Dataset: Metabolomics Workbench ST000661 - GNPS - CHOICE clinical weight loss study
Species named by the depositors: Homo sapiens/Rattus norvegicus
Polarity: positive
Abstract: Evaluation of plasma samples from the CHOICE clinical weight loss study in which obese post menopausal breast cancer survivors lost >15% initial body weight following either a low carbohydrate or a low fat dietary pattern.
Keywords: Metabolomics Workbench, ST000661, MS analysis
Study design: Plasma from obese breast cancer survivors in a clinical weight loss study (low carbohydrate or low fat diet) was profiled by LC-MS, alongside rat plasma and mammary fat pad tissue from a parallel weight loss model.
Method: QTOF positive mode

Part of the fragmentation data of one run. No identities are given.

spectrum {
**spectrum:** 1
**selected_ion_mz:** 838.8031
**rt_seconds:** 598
#mz	norm. int.
262.2538	13
264.2695	8
336.3336	1
551.4980	4
556.5436	4
558.5638	7
579.5349	1
582.5667	1
584.5806	4
602.5638	1
610.5928	2
612.6072	1
773.5474	1
803.7312	1
838.8006	100
}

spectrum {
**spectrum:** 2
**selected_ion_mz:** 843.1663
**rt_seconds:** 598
#mz	norm. int.
248.2399	13
339.2882	14
495.4297	17
495.4527	30
521.4574	76
545.4554	46
547.4671	97
549.4841	11
562.5560	11
569.4620	31
569.4895	14
571.5077	11
573.4814	23
575.5018	100
597.4899	25
599.4997	65
600.5064	26
601.5261	26
603.5424	22
825.6940	30
827.7108	22
838.7114	20
}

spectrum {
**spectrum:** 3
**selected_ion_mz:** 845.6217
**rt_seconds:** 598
#mz	norm. int.
263.2372	5
264.2406	3
545.4553	8
546.4591	14
547.4716	74
548.4745	100
549.4858	8
550.4902	12
571.4711	7
572.4744	14
573.4857	6
574.4896	11
575.5029	7
576.5061	13
599.5026	41
600.5065	79
601.5173	4
602.5206	8
810.7029	6
827.7110	3
828.7144	49
843.0494	4
}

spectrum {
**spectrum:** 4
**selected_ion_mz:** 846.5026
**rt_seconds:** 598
#mz	norm. int.
263.2361	4
545.4578	5
546.4602	12
547.4703	51
548.4753	100
549.4797	53
550.4886	11
551.4948	5
571.4689	4
572.4755	11
573.4814	9
574.4894	8
575.5014	7
576.5042	11
577.5096	5
599.5032	22
600.5062	66
601.5098	39
602.5238	7
811.7136	4
828.7095	28
829.7201	29
}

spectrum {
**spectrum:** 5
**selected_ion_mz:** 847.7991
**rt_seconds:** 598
#mz	norm. int.
546.4590	6
547.4664	29
548.4748	63
549.4786	100
550.4822	78
551.4942	9
552.4962	7
572.4772	6
573.4789	12
574.4837	14
575.4935	8
576.4996	11
577.5138	11
578.5109	7
599.5024	5
600.5049	24
601.5098	60
602.5133	58
603.5243	6
604.5273	5
812.7134	7
830.7213	59
}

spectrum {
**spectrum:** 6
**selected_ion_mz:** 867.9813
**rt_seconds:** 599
#mz	norm. int.
262.2519	53
263.2569	70
264.2579	33
552.5015	31
563.5099	22
575.4943	14
578.5180	22
585.5722	25
586.5820	31
587.6044	14
593.5128	24
594.5164	100
611.4682	27
611.5811	13
613.4684	19
621.5425	13
622.5505	16
753.6596	14
849.6796	19
850.7579	74
850.7944	19
864.8828	15
}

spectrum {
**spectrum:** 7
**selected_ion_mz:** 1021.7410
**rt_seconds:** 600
#mz	norm. int.
116.9691	9
195.0360	100
599.5049	6
905.7989	7
933.7557	27
951.7578	9
1003.8338	41
}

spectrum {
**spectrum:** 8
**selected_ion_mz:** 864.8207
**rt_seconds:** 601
#mz	norm. int.
262.2525	18
264.2695	1
364.3535	2
542.4991	1
561.4889	1
562.4976	1
577.5204	12
577.5583	1
584.4774	2
584.5763	17
586.5847	1
591.4907	2
597.4786	1
600.5063	1
605.5495	13
608.5830	1
846.8450	1
847.7269	1
853.7217	2
862.0740	2
863.0079	1
864.8134	100
}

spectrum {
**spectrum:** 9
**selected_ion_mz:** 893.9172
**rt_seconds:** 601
#mz	norm. int.
263.2596	18
575.5017	17
577.5168	24
578.5225	25
579.5364	25
580.5362	31
591.5016	19
592.5084	30
593.5131	11
594.5151	21
597.4821	16
599.4888	24
602.5114	11
604.5228	13
612.6029	15
613.4789	29
613.5111	9
615.5058	11
619.5376	30
620.5283	59
875.7119	100
876.7709	80
}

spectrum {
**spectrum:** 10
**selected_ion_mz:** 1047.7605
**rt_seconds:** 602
#mz	norm. int.
116.9671	11
195.0357	100
599.5063	8
600.5098	6
649.4964	4
649.5147	4
1029.8318	8
1047.7684	55
}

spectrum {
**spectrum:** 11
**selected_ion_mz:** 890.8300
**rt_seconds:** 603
#mz	norm. int.
262.2533	16
521.4534	2
523.4596	3
543.4713	2
573.5005	2
575.5004	9
577.5247	8
591.4911	2
599.4999	8
601.5123	3
603.5354	22
608.5764	3
610.4861	3
610.5916	10
612.6024	5
617.5112	6
621.4703	2
631.5666	4
855.7654	2
873.7579	4
879.7405	24
890.8322	100
}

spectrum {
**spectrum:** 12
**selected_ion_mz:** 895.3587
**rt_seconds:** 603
#mz	norm. int.
547.4702	20
549.4902	51
573.4902	26
574.4872	13
575.4992	15
577.5096	9
579.5319	30
593.5100	24
597.4889	31
599.5056	100
601.5109	11
603.5428	12
608.5880	11
621.4901	9
621.5464	22
622.4993	9
623.5067	12
625.5227	9
861.7286	13
877.7194	27
877.7938	9
879.7454	47
}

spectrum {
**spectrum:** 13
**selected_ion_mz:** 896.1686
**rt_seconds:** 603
#mz	norm. int.
263.2368	5
337.2749	5
547.4700	4
548.4763	4
550.4899	6
574.4896	5
576.5074	8
578.5192	5
579.5353	9
580.5373	15
594.5181	9
597.4875	21
599.5015	100
600.5078	5
601.5146	29
604.5349	7
622.5467	8
861.7378	7
878.7325	5
878.7866	4
879.7428	62
893.9137	4
}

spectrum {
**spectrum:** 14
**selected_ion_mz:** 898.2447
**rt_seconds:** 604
#mz	norm. int.
261.2213	2
263.2366	5
264.2400	2
337.2737	4
338.2762	2
597.4862	10
598.4896	20
599.5013	69
600.5046	100
601.5181	13
602.5194	24
862.7338	6
880.7446	51
894.9228	3
}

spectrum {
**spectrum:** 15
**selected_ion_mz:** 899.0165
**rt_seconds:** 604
#mz	norm. int.
245.2250	2
261.2211	3
262.2245	3
263.2364	6
264.2399	5
337.2733	4
338.2763	4
339.2843	3
548.4734	2
549.4760	2
597.4856	7
598.4891	22
599.4977	61
600.5038	94
601.5071	100
602.5205	29
603.5222	29
653.5390	2
863.7368	11
880.7463	4
881.7469	79
895.9240	6
}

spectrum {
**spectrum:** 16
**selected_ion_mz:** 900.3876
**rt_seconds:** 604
#mz	norm. int.
263.2381	4
264.2421	6
320.2662	2
337.2721	5
338.2799	3
339.2831	4
597.4887	4
598.4880	11
599.4965	40
600.5033	75
601.5080	100
602.5144	76
603.5215	24
604.5264	8
653.5416	3
863.7374	2
864.7376	5
881.7493	12
882.7534	40
883.7430	3
883.7735	2
898.7724	13
}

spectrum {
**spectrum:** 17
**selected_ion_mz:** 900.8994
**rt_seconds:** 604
#mz	norm. int.
263.2357	2
264.2365	2
338.2746	3
339.2785	2
598.4894	4
599.4951	14
600.5024	45
601.5079	82
602.5125	100
603.5164	74
604.5275	14
605.5281	9
865.7403	7
882.7482	6
883.7534	90
}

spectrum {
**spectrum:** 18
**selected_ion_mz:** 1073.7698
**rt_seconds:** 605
#mz	norm. int.
116.9684	8
195.0360	100
576.5280	3
587.3336	4
937.7878	4
1073.7723	44
}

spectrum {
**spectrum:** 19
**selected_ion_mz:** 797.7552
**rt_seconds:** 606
#mz	norm. int.
494.4363	12
495.4319	20
496.4443	66
497.4467	80
498.4490	46
521.4568	13
522.4578	64
523.4643	100
524.4684	94
525.4763	19
526.4832	19
550.4916	27
551.4948	50
552.4968	53
553.5178	11
554.5115	9
578.5163	31
579.5253	69
580.5287	66
607.5525	17
608.5585	21
656.5826	10
}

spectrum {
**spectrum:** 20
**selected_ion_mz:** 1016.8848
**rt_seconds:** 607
#mz	norm. int.
547.4686	5
549.4790	5
550.4904	13
561.4888	4
575.4962	4
595.4645	5
597.4798	4
601.5157	8
602.5287	7
613.4846	26
685.6287	10
687.6274	40
701.6030	17
717.5753	4
852.7208	4
857.7335	6
963.8419	16
965.8493	35
981.8522	25
998.8914	8
999.6902	45
1016.8837	100
}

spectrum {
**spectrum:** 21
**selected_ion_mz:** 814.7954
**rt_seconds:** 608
#mz	norm. int.
81.0743	1
184.0723	13
264.2700	25
392.3890	4
517.4196	4
558.5568	5
576.4374	1
614.6084	1
629.5510	21
797.6710	1
814.8058	100
}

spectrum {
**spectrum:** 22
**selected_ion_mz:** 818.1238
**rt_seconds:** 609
#mz	norm. int.
575.5065	21
800.6877	100
}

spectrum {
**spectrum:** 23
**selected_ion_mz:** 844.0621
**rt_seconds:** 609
#mz	norm. int.
261.2217	11
262.2522	63
263.2580	100
264.2568	58
265.2605	32
265.2754	14
519.4768	15
522.4583	15
546.4536	10
573.4829	11
585.5842	32
586.5873	94
587.5825	43
587.6038	11
600.5129	5
601.5141	22
613.5930	11
613.6135	45
614.6337	22
825.6796	29
825.7258	6
826.7139	25
}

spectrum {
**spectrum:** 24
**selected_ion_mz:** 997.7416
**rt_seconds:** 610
#mz	norm. int.
116.9689	10
143.1192	7
195.0350	100
599.5081	20
632.5641	18
650.5139	23
997.7461	36
}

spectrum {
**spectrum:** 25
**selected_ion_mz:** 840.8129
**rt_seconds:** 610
#mz	norm. int.
262.2523	24
262.2805	1
264.2736	3
364.3541	1
392.3966	1
491.3826	1
509.4567	3
521.4473	1
535.4739	4
537.4976	1
549.4844	4
558.5607	3
563.5063	3
577.5103	2
584.5723	10
584.6174	4
586.5958	1
612.6057	10
612.6329	3
655.5668	3
838.2000	1
840.8140	100
}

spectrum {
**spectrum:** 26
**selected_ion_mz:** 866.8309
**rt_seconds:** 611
#mz	norm. int.
262.2532	20
264.2702	5
340.3625	1
392.3890	1
584.5754	5
586.5922	5
610.5934	2
612.6082	11
851.7173	1
866.8301	100
}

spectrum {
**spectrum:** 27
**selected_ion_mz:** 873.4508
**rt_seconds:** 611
#mz	norm. int.
263.2371	4
573.4877	11
574.4909	3
575.5031	100
576.5070	23
577.5173	4
599.5033	61
600.5076	16
601.5183	9
602.5198	2
855.7431	19
856.7466	8
}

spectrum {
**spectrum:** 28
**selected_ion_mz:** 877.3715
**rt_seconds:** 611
#mz	norm. int.
263.2330	6
264.2406	10
573.4874	4
574.4873	7
575.4978	25
576.5042	88
577.5098	100
578.5116	69
579.5168	32
597.4881	22
599.4920	14
599.5177	7
600.5067	41
601.5117	67
602.5151	48
603.5139	36
604.5497	5
621.4862	12
857.7668	4
859.7531	34
874.7485	4
874.9308	4
}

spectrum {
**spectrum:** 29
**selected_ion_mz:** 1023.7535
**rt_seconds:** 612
#mz	norm. int.
116.9700	9
152.9866	2
168.9863	3
195.0362	100
575.4991	3
576.5045	3
601.5127	6
853.7352	4
905.7422	3
935.7729	14
1005.8229	2
1005.8516	24
1006.6942	2
1023.7418	83
}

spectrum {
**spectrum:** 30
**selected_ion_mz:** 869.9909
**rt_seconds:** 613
#mz	norm. int.
69.0738	6
179.1388	3
233.2327	11
262.2503	20
264.2576	11
313.2754	8
525.4639	8
543.4689	56
573.5104	17
575.5058	100
577.5103	17
589.4915	22
599.5096	90
601.5094	23
613.4794	77
851.7049	60
855.7338	99
855.7715	30
855.7831	20
867.0969	7
}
